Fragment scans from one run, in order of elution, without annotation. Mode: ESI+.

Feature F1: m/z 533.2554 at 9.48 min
184.8878 6
435.2509 4
437.2660 3
445.2399 6
446.2421 6
458.2467 9
459.2507 7
460.2609 28
461.2637 13
505.2540 3
506.2205 3
507.2715 8
509.2868 4
518.2313 8
519.2372 5
530.2308 6
531.2393 41
533.2546 100

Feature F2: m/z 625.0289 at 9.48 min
142.9385 3
331.9544 2
393.9720 2
413.9755 1
415.9734 1
455.9881 2
475.9926 3
477.9881 5
540.0067 13
541.0112 1
558.0175 4
622.0286 100
623.0322 19

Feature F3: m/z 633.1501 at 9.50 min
142.9386 2
184.8879 3
242.8479 3
284.8185 3
355.0721 4
357.0627 2
633.1487 100

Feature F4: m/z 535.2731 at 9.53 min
80.9483 6
184.8879 6
195.0944 4
282.2813 7
435.2531 4
437.2701 7
445.2373 9
449.2347 4
460.2641 21
461.2729 7
476.2596 4
507.2684 6
509.2907 12
510.2898 5
518.2297 10
532.2386 4
533.2529 64
535.2700 100

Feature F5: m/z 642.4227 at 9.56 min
90.9777 4
164.9174 5
507.0858 4
642.4249 100

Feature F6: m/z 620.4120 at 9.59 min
289.9465 5
291.9398 4
331.9568 11
351.9628 7
352.9483 6
393.9711 19
395.9651 6
413.9775 16
415.9731 11
455.9856 20
457.9843 6
475.9958 21
477.9892 36
478.9832 4
540.0058 100
541.0074 11
558.0159 34
620.4089 44

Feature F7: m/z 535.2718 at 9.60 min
80.9481 5
184.8882 12
281.2950 5
282.2754 5
447.2233 4
449.2383 4
507.2762 7
509.2931 13
510.2940 4
518.2328 6
533.2499 20
535.2698 100

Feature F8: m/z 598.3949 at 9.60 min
184.8878 2
200.9503 3
226.9503 3
598.3967 100

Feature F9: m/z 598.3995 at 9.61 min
80.9480 3
184.8874 3
200.9521 6
346.7865 4
598.3994 100

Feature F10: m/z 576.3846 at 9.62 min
184.8883 3
346.7906 4
535.2737 3
573.3090 2
576.3853 100

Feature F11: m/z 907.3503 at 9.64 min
226.9556 1
515.1921 1
907.3497 100

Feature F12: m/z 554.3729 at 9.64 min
80.9485 3
184.8873 7
216.9221 3
226.9503 3
413.3014 5
464.1321 3
551.2595 4
551.6343 4
552.2695 3
554.3713 100

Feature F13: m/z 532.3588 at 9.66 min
80.9497 4
158.9662 7
184.8900 11
242.8454 6
393.2033 5
447.2212 4
495.3008 5
507.2718 5
529.2252 8
530.2288 4
532.3574 100

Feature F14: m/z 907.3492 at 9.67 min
158.9636 3
216.9261 2
226.9505 5
907.3494 100

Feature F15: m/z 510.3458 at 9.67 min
80.9467 5
184.8879 14
245.0517 5
393.2101 9
510.3442 100

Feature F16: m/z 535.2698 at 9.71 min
184.8907 8
282.2800 7
393.2080 4
447.2151 4
460.2529 4
495.2975 4
507.2773 4
509.2887 8
510.2942 5
532.3542 27
532.8578 21
533.2573 10
533.3626 6
535.2701 100

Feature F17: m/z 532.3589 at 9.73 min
80.9490 10
158.9644 24
184.8909 22
190.9196 8
200.9545 12
216.9216 8
529.2425 8
532.3559 100

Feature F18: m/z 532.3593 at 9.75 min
158.9655 40
184.8884 32
200.9525 22
242.8464 29
447.2203 17
507.2796 29
532.3562 100

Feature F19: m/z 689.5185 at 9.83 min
158.9621 4
226.9556 2
300.8143 2
352.7968 2
686.4412 2
687.5168 2
689.5176 100

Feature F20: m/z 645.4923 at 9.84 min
80.9489 1
184.8927 1
216.9224 1
252.8792 1
284.8153 2
400.7279 1
645.4916 100

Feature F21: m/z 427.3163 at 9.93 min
184.8898 6
226.9490 2
425.3615 100
427.3154 48

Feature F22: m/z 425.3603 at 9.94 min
90.9779 3
184.8879 13
185.8890 2
423.2034 3
425.3601 100

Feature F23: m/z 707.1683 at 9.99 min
184.8947 2
200.9508 3
223.0643 1
226.9513 1
242.8475 1
285.0096 2
355.0730 2
357.0638 1
469.2440 2
705.3849 2
707.1677 100

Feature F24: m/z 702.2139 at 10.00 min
158.9640 25
216.9210 36
223.0622 42
224.0656 22
226.9527 59
281.0524 18
285.0115 59
299.0607 40
300.0591 18
341.0204 23
342.7729 21
355.0714 100
356.0701 28
357.0675 27
359.0258 33
371.1010 24
427.3177 28
698.9500 19

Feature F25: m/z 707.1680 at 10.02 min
80.9467 3
184.8898 7
200.9514 8
216.9228 7
226.9519 5
242.8483 5
284.8146 3
342.7755 3
359.0313 3
705.3792 5
707.1682 100

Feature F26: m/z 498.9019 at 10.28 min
90.9763 8
158.9638 13
162.9063 5
184.8886 8
226.9504 5
441.3327 100
442.3366 19
443.3352 5
497.3727 4

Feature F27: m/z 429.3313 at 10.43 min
80.9489 4
90.9776 16
158.9646 12
165.0917 13
184.8911 4
205.1206 3
226.9521 6
233.1516 3
427.3023 5
429.3309 100

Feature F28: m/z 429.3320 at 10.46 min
80.9490 2
90.9767 11
107.9673 2
158.9664 6
184.8866 4
226.9533 4
301.1370 2
427.3065 4
429.3310 100

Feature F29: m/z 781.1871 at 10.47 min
158.9657 3
216.9238 9
218.9191 3
223.0638 3
226.9540 6
285.0096 3
299.0634 3
352.8989 3
355.0732 3
356.0666 3
357.0643 4
429.0865 2
429.3298 4
698.3683 3
699.3730 2
700.3678 3
779.5024 2
781.1875 100

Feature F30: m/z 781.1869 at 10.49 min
158.9658 3
206.8971 4
216.9224 13
218.9205 4
226.9518 7
256.8220 3
301.0635 3
355.0695 4
356.0670 3
429.3273 4
441.3348 4
455.3518 3
698.3781 9
700.3724 9
779.5126 3
781.1855 100

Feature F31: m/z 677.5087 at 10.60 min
80.9486 5
132.9886 4
200.9517 13
209.0788 4
216.9229 17
218.9192 5
226.9538 11
256.8248 5
435.2816 11
590.4798 10
674.5151 4
675.4717 4
675.5176 5
677.5087 100

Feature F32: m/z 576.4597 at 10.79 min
80.9480 4
90.9762 4
132.9860 3
135.0030 2
158.9642 6
206.8943 3
216.9232 7
218.9186 2
226.9488 3
242.8501 2
334.2380 10
573.4424 2
576.4595 100

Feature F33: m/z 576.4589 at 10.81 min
80.9495 6
90.9767 12
158.9634 9
184.8912 4
208.8914 4
216.9231 21
218.9186 4
334.2347 12
335.2426 4
573.3048 4
576.4592 100

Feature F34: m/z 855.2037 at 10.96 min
90.9780 5
158.9663 7
216.9250 16
218.9199 13
226.9522 41
299.0599 6
344.8645 6
352.9008 6
356.0742 5
357.0724 7
431.0952 5
853.4756 6
855.2082 100

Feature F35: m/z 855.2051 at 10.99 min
158.9650 5
209.0759 4
216.9225 26
218.9172 8
224.0632 9
226.9524 33
243.9430 8
311.0114 4
344.8673 5
352.9090 5
355.0704 8
357.0671 8
373.0915 4
412.8488 6
853.4610 5
855.2031 100

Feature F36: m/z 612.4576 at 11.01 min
90.9782 16
158.9636 24
184.8911 6
200.9512 6
216.9227 62
218.9202 15
226.9523 33
370.2345 38
371.2296 7
504.7282 9
609.3393 22
609.4653 6
610.3497 9
612.4560 100

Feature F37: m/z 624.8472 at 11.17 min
90.9778 3
158.9639 7
216.9241 10
218.9195 6
226.9509 17
331.9551 2
393.9733 3
413.9785 2
415.9795 2
475.9907 3
477.9903 6
478.9894 2
540.0086 6
541.0118 2
558.0161 3
621.9634 2
622.0279 100
623.0300 18

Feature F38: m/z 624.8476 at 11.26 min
80.9480 2
90.9764 2
158.9653 10
216.9232 13
218.9196 3
226.9517 18
331.9557 1
393.9683 4
413.9807 2
415.9731 2
455.9875 3
475.9926 2
477.9891 7
540.0056 11
541.0060 2
558.0189 7
622.0295 100
623.0302 19

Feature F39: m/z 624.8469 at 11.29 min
80.9483 1
90.9773 3
158.9637 9
216.9229 12
218.9195 4
226.9527 21
294.9349 1
331.9536 2
393.9731 2
415.9709 2
455.9868 3
475.9916 3
477.9878 6
540.0064 11
541.0007 1
558.0170 4
622.0300 100
623.0318 16

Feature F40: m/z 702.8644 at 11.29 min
90.9780 11
158.9639 23
216.9235 8
226.9523 100
227.9556 11
294.9403 8
362.9253 11
429.3348 3
430.9149 6

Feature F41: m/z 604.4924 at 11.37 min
90.9764 6
158.9633 7
200.9541 24
206.8934 11
216.9235 16
218.9210 8
226.9527 26
471.3920 5
604.4933 100

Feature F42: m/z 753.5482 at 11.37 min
90.9759 8
158.9658 14
200.9543 5
216.9244 29
218.9181 10
226.9513 46
243.9400 7
284.9177 5
342.8689 5
352.9021 5
354.8967 7
420.8859 10
497.3077 25
498.3124 8
627.4686 5
750.3939 5
753.5467 100

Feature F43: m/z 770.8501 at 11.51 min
90.9762 7
158.9630 15
200.9527 3
216.9215 8
218.9186 5
226.9521 100
294.9389 8
362.9270 22
430.9120 11
498.9024 3

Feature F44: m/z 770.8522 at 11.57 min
90.9745 5
158.9633 17
164.9211 3
200.9513 4
216.9230 7
218.9182 3
226.9521 100
294.9380 8
362.9264 19
430.9144 7

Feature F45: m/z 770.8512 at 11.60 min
90.9777 5
123.0429 3
158.9637 20
200.9521 4
216.9238 4
226.9522 100
227.9579 3
294.9391 8
336.9283 3
362.9262 32
363.9294 3
430.9132 13

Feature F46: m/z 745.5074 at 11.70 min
80.9490 3
83.0613 100
84.0632 6
158.9639 9
200.9516 14
216.9231 13
218.9187 5
226.9514 18
268.9603 5
336.9283 8
685.4349 9

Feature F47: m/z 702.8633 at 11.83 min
90.9766 10
132.9900 2
158.9639 25
216.9265 3
226.9521 100
227.9541 3
228.9583 2
294.9390 11
362.9270 15
363.9323 2
427.9244 3
430.9130 9
431.9228 2
634.3990 4
635.4108 2

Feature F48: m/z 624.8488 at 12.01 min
90.9769 4
158.9640 11
216.9230 18
218.9197 4
226.9517 29
331.9560 2
352.8983 3
393.9751 3
413.9774 2
455.9882 3
475.9917 4
477.9900 4
479.0017 1
540.0060 10
541.0118 2
558.0170 5
622.0291 100
623.0294 17

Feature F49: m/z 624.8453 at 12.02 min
80.9481 3
90.9765 6
158.9649 15
200.9534 2
216.9239 11
218.9195 3
226.9523 23
291.9428 2
331.9505 2
352.8991 3
413.9782 2
455.9866 4
475.9949 2
477.9890 3
540.0065 12
558.0167 5
622.0299 100
623.0316 15

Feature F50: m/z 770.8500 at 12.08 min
90.9777 5
158.9645 16
200.9551 2
216.9218 3
226.9520 100
227.9557 3
294.9393 10
362.9261 21
363.9292 2
364.9366 2
430.9134 16
498.8930 2

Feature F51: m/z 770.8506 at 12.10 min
90.9774 6
132.9850 1
158.9637 17
216.9246 2
226.9516 100
227.9557 4
294.9384 8
362.9261 23
430.9135 12
498.8949 1
634.4106 3

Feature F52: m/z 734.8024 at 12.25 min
90.9771 7
132.9894 2
158.9641 20
200.9519 6
216.9204 4
218.9219 5
226.9521 100
227.9554 5
228.9520 3
294.9407 3
362.9262 16
430.9116 8
673.5065 4
691.5171 4

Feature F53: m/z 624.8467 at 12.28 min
80.9472 2
90.9778 8
158.9645 14
200.9532 3
216.9232 17
218.9203 8
226.9521 35
352.8985 3
362.9252 2
393.9712 3
413.9812 2
475.9898 3
477.9886 5
540.0021 11
541.0065 3
558.0168 4
622.0282 100
623.0313 16

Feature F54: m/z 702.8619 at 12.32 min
90.9766 5
158.9647 22
226.9516 100
227.9546 4
294.9385 5
362.9263 17
363.9306 2
430.9118 7
634.4061 3
635.4174 1

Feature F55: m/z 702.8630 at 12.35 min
90.9768 7
158.9647 23
226.9519 100
227.9555 4
228.9570 1
294.9394 6
362.9264 17
363.9292 1
430.9140 8

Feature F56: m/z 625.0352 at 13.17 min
331.9527 1
351.9601 1
393.9709 2
413.9772 2
415.9724 2
455.9873 2
475.9929 3
477.9894 5
540.0057 12
541.0094 2
558.0175 4
622.0284 100
623.0315 20

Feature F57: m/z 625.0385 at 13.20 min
331.9550 1
351.9593 1
393.9711 3
413.9758 2
415.9724 2
455.9871 2
475.9939 3
477.9889 4
540.0063 11
541.0084 2
558.0163 4
622.0284 100
623.0319 18

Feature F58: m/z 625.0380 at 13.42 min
331.9558 1
393.9709 2
413.9783 2
415.9750 2
455.9864 3
475.9944 3
477.9892 4
540.0059 11
541.0109 2
558.0168 4
622.0285 100
623.0312 19

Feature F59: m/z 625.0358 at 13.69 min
331.9542 1
393.9703 2
413.9757 2
415.9726 2
455.9883 3
475.9947 3
477.9907 4
540.0064 12
541.0093 2
558.0164 4
622.0291 100
623.0318 18

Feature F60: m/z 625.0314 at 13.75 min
331.9553 2
351.9589 1
393.9717 3
413.9778 2
415.9732 2
455.9893 3
475.9948 3
477.9891 5
540.0063 12
541.0098 2
558.0167 4
622.0294 100
623.0325 18

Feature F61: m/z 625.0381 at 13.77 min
331.9546 1
393.9708 3
413.9768 2
415.9743 1
455.9880 2
475.9939 2
477.9905 5
540.0067 12
541.0101 2
558.0162 4
622.0291 100
623.0323 18

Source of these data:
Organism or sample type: Kyphosus
Mass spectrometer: maXis
Gut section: hindgut 2
Material: gut digesta
Method: polar C18, ESI positive, DDA, maXis HD
Extract: 50% MeOH/H2O
Project: Fishgut Samples from Kona June 2019
Tags: fish, gut, GI tract, pyloric caecum, stomach
